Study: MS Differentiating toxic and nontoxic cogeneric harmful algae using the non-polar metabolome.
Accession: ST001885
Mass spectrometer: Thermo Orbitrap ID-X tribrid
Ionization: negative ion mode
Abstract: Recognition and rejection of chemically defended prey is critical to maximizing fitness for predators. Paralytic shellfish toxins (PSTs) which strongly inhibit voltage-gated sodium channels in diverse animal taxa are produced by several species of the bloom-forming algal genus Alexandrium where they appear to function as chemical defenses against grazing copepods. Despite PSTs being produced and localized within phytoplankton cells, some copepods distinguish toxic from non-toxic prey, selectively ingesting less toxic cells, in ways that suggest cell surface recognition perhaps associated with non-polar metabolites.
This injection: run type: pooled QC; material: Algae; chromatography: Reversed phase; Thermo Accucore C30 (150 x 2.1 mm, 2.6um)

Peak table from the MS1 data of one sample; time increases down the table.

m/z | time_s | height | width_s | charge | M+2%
997.699 | 396 | 3.5e5 | 4 | 1 | -
1071.715 | 396 | 3.1e5 | 4 | 1 | -
734.711 | 396 | 1.3e5 | 17 | - | -
1123.747 | 396 | 3.7e5 | 4 | 1 | -
737.594 | 397 | 1.9e5 | 8 | 1 | -
763.609 | 397 | 1.5e5 | 4 | 1 | -
930.705 | 398 | 3.6e5 | 3 | 1 | 31
866.339 | 398 | 3.0e5 | 3 | 1 | -
1061.451 | 398 | 2.2e5 | 3 | 1 | 95
953.713 | 399 | 4.4e5 | 4 | - | -
1372.763 | 399 | 3.6e5 | 3 | 1 | 25
1149.763 | 399 | 2.8e5 | 3 | 1 | -
1269.826 | 399 | 2.5e5 | 2 | - | -
674.886 | 399 | 2.5e5 | 3 | 2 | -
927.697 | 399 | 2.1e5 | 3 | - | -
1169.919 | 399 | 1.7e5 | 3 | 1 | -
170.833 | 399 | 1.7e5 | 4 | - | -
695.547 | 399 | 1.7e5 | 4 | 1 | -
1451.903 | 399 | 1.5e5 | 3 | - | -
1073.731 | 399 | 4.4e5 | 4 | 1 | -
999.694 | 399 | 4.2e5 | 8 | 1 | -
1011.608 | 399 | 2.4e5 | 2 | 1 | -
1232.842 | 399 | 1.9e5 | 4 | 1 | -
777.662 | 399 | 1.7e5 | 3 | - | -
1125.762 | 400 | 7.0e5 | 3 | 1 | 35
825.662 | 400 | 6.4e5 | 6 | 1 | -
704.583 | 400 | 3.2e5 | 3 | 1 | -
195.811 | 400 | 2.6e5 | 4 | - | -
851.677 | 400 | 2.4e5 | 4 | 1 | -
898.691 | 400 | 1.3e5 | 4 | - | -
197.808 | 400 | 3.6e5 | 4 | - | -
1597.071 | 400 | 2.6e5 | 3 | 1 | 62
1079.714 | 400 | 2.2e5 | 4 | 1 | -
989.731 | 400 | 1.3e5 | 3 | 1 | -
805.631 | 400 | 1.3e5 | 3 | - | -
733.708 | 401 | 2.2e5 | 3 | - | -
1039.702 | 401 | 1.7e5 | 3 | - | -
719.692 | 401 | 1.6e5 | 8 | 1 | -
173.436 | 401 | 1.6e5 | 3 | - | -
521.138 | 401 | 1.2e5 | 14 | - | -
1469.367 | 401 | 4.0e5 | 3 | 1 | -
1039.747 | 401 | 2.7e5 | 4 | 1 | -
803.750 | 401 | 1.6e5 | 13 | - | -
1013.731 | 401 | 1.6e5 | 7 | 1 | -
1065.763 | 401 | 1.5e5 | 3 | - | -
804.754 | 401 | 1.3e5 | 12 | - | -
231.932 | 402 | 2.3e5 | 11 | - | -
799.646 | 403 | 4.3e5 | 4 | 1 | -
1483.943 | 403 | 2.2e5 | 3 | 1 | 48
1987.437 | 403 | 1.9e5 | 2 | 1 | 96
1182.826 | 403 | 3.1e5 | 4 | 1 | 34
724.610 | 403 | 1.6e5 | 3 | 1 | -
971.719 | 403 | 1.3e5 | 6 | 1 | -
946.692 | 404 | 4.6e5 | 4 | 1 | 25
975.694 | 404 | 1.4e5 | 4 | 1 | -
705.576 | 404 | 4.8e5 | 3 | 1 | -
1045.805 | 404 | 3.6e5 | 5 | 1 | 26
1282.858 | 404 | 1.8e5 | 4 | 1 | -
1387.965 | 404 | 1.4e5 | 4 | 1 | -
627.560 | 404 | 1.2e5 | 3 | - | -
1021.736 | 405 | 2.9e5 | 4 | 1 | -
1104.748 | 405 | 2.6e5 | 3 | 1 | -
995.720 | 405 | 1.5e5 | 9 | 1 | -
1045.532 | 405 | 6.0e5 | 3 | 1 | 40
801.662 | 405 | 5.6e5 | 4 | 1 | 18
1003.713 | 405 | 3.9e5 | 3 | 1 | 23
856.689 | 405 | 3.2e5 | 4 | 1 | -
1001.697 | 405 | 2.8e5 | 3 | 1 | -
1409.895 | 406 | 5.5e5 | 3 | 1 | 37
903.636 | 406 | 1.7e5 | 4 | 1 | -
1245.826 | 406 | 1.2e5 | 3 | 1 | -
887.699 | 406 | 4.7e5 | 4 | 1 | 23
861.683 | 406 | 3.4e5 | 3 | 1 | -
527.448 | 406 | 1.3e5 | 2 | - | -
1543.387 | 407 | 2.9e5 | 3 | 1 | -
1359.879 | 407 | 2.7e5 | 4 | 1 | 38
1101.762 | 407 | 2.7e5 | 3 | 1 | -
1281.831 | 408 | 2.3e5 | 4 | 1 | -
1309.863 | 408 | 2.2e5 | 3 | 1 | -
905.640 | 408 | 2.1e5 | 4 | 1 | -
1001.710 | 408 | 1.9e5 | 6 | 1 | -
965.730 | 408 | 1.7e5 | 5 | 1 | -
1059.820 | 408 | 1.6e5 | 6 | 1 | -
1033.723 | 409 | 1.5e5 | 4 | 1 | -
1193.750 | 409 | 5.9e5 | 4 | 1 | 35
829.693 | 409 | 4.8e5 | 3 | 1 | 16
643.532 | 410 | 1.5e5 | 3 | - | -
991.746 | 410 | 1.4e5 | 3 | 1 | -
1157.752 | 410 | 1.2e5 | 3 | 1 | -
684.547 | 410 | 7.0e5 | 3 | - | -
977.709 | 410 | 3.5e5 | 6 | 1 | -
1005.756 | 410 | 3.4e5 | 3 | 1 | -
827.677 | 410 | 3.3e5 | 4 | 1 | -
711.559 | 410 | 2.0e5 | 3 | - | -
947.720 | 410 | 1.8e5 | 4 | 1 | -
689.682 | 410 | 1.8e5 | 5 | 1 | -
1056.773 | 410 | 1.4e5 | 3 | 1 | -
921.704 | 410 | 1.4e5 | 3 | 1 | -
957.683 | 410 | 1.4e5 | 7 | 1 | -
1021.611 | 410 | 1.3e5 | 2 | - | -
641.536 | 410 | 1.3e5 | 2 | - | -
1011.571 | 410 | 1.3e5 | 6 | 1 | -
1266.069 | 410 | 1.2e5 | 2 | 1 | -
997.736 | 410 | 1.2e5 | 12 | - | -
293.176 | 411 | 5.0e5 | 27 | - | -
717.713 | 411 | 4.7e5 | 13 | 1 | -
805.766 | 411 | 1.6e5 | 6 | 1 | -
775.755 | 411 | 1.6e5 | 6 | 1 | -
1093.719 | 411 | 1.5e5 | 3 | 1 | -
1765.952 | 411 | 1.4e5 | 88 | - | -
495.479 | 411 | 1.3e5 | 17 | - | -
1183.768 | 411 | 4.0e5 | 3 | 1 | 34
523.511 | 411 | 1.3e5 | 11 | - | -
1177.793 | 412 | 4.6e5 | 3 | 1 | 29
607.578 | 412 | 4.4e5 | 4 | 1 | -
1171.732 | 412 | 4.0e5 | 4 | 1 | 23
747.724 | 412 | 3.8e5 | 9 | 1 | -
1335.878 | 412 | 3.5e5 | 3 | 1 | 46
1617.405 | 412 | 2.8e5 | 3 | 1 | -
1196.842 | 412 | 1.7e5 | 3 | 1 | -
1418.936 | 412 | 1.6e5 | 4 | - | -
509.495 | 412 | 1.5e5 | 10 | - | -
845.797 | 412 | 1.4e5 | 9 | 1 | -
1127.778 | 413 | 7.0e5 | 3 | 1 | -
879.709 | 413 | 3.4e5 | 6 | 1 | -
231.932 | 413 | 3.0e5 | 9 | - | -
926.722 | 413 | 2.6e5 | 4 | 1 | -
917.652 | 413 | 1.3e5 | 3 | 1 | -
1053.741 | 413 | 3.7e5 | 7 | 1 | 30
1222.857 | 413 | 3.7e5 | 4 | 1 | 34
1030.733 | 414 | 1.3e5 | 7 | - | -
853.693 | 414 | 8.1e5 | 6 | 1 | 22
1077.762 | 414 | 5.3e5 | 5 | 1 | 18
905.725 | 414 | 2.6e5 | 5 | 1 | -
1071.701 | 414 | 1.2e5 | 4 | 1 | -
1210.857 | 415 | 6.7e5 | 3 | 1 | 30
1106.788 | 415 | 1.6e5 | 4 | 1 | -
728.641 | 415 | 1.4e5 | 4 | 1 | -
158.975 | 416 | 3.9e5 | 4 | - | -
869.559 | 416 | 1.5e5 | 4 | 1 | -
1692.425 | 416 | 2.5e5 | 3 | 1 | 103
1073.836 | 416 | 2.3e5 | 4 | 1 | -
894.370 | 416 | 2.1e5 | 3 | 1 | -
1031.745 | 416 | 1.8e5 | 3 | 1 | -
1417.933 | 416 | 1.6e5 | 9 | - | -
1304.861 | 416 | 1.4e5 | 3 | 1 | -
1691.425 | 416 | 1.3e5 | 3 | - | -
1222.909 | 417 | 1.7e5 | 3 | - | -
927.694 | 418 | 1.5e5 | 6 | 1 | -
248.961 | 418 | 2.0e5 | 5 | - | -
593.082 | 418 | 1.4e5 | 8 | - | -
953.710 | 419 | 3.6e5 | 7 | 1 | 23
1262.940 | 419 | 3.0e5 | 4 | 1 | 41
1003.746 | 419 | 1.3e5 | 3 | 1 | -
1040.791 | 420 | 4.1e5 | 4 | 1 | 22
1768.444 | 420 | 2.2e5 | 3 | 1 | 50
767.599 | 420 | 1.3e5 | 3 | 1 | -
1765.444 | 420 | 1.3e5 | 3 | 1 | -
1537.901 | 421 | 5.2e5 | 3 | 1 | 51
944.736 | 421 | 2.3e5 | 4 | 1 | -
993.762 | 421 | 2.2e5 | 3 | 1 | -
665.620 | 421 | 1.8e5 | 3 | 1 | -
919.667 | 421 | 1.3e5 | 3 | 1 | -
1121.750 | 422 | 3.7e5 | 4 | 1 | 22
1094.838 | 422 | 1.6e5 | 3 | - | -
1185.783 | 423 | 4.5e5 | 3 | 1 | 30
945.683 | 423 | 3.7e5 | 3 | 1 | 25
1147.765 | 423 | 3.2e5 | 4 | 1 | 31
1379.896 | 423 | 1.5e5 | 3 | 1 | 65
831.709 | 423 | 1.2e5 | 3 | 1 | -
924.731 | 424 | 1.2e5 | 3 | - | -
1105.793 | 424 | 5.9e5 | 4 | 1 | 31
1028.791 | 424 | 2.8e5 | 3 | 1 | 27
1231.841 | 424 | 2.5e5 | 3 | 1 | -
1273.813 | 425 | 1.8e5 | 4 | 1 | 36
1840.461 | 425 | 1.5e5 | 4 | 1 | -
1111.767 | 425 | 2.4e5 | 3 | 1 | -
1148.810 | 425 | 1.3e5 | 7 | 1 | -
759.760 | 426 | 2.3e5 | 10 | - | -
958.751 | 426 | 2.0e5 | 4 | 1 | -
1596.119 | 426 | 1.9e5 | 3 | 1 | 61
1259.851 | 426 | 1.6e5 | 7 | 1 | 34
1034.789 | 426 | 6.3e5 | 4 | 1 | 20
713.574 | 427 | 8.1e5 | 3 | 1 | -
609.594 | 428 | 3.5e5 | 3 | 1 | -
933.756 | 428 | 3.1e5 | 3 | 1 | -
712.578 | 428 | 2.1e5 | 3 | - | -
789.771 | 428 | 2.1e5 | 8 | 1 | -
1060.804 | 428 | 1.6e5 | 3 | 1 | -
887.783 | 428 | 1.5e5 | 3 | 1 | -
1355.896 | 428 | 1.4e5 | 3 | 1 | 50
1107.788 | 428 | 1.3e5 | 7 | 1 | -
760.763 | 428 | 1.2e5 | 10 | - | -
1068.822 | 429 | 6.5e5 | 4 | 1 | 25
1914.481 | 429 | 1.3e5 | 2 | 1 | -
1037.780 | 429 | 2.1e5 | 4 | 1 | -
1060.768 | 429 | 1.8e5 | 4 | 1 | 34
955.725 | 430 | 2.2e5 | 7 | 1 | 55
1565.931 | 431 | 1.6e5 | 3 | 1 | 71
1007.756 | 431 | 1.9e5 | 7 | 1 | 35
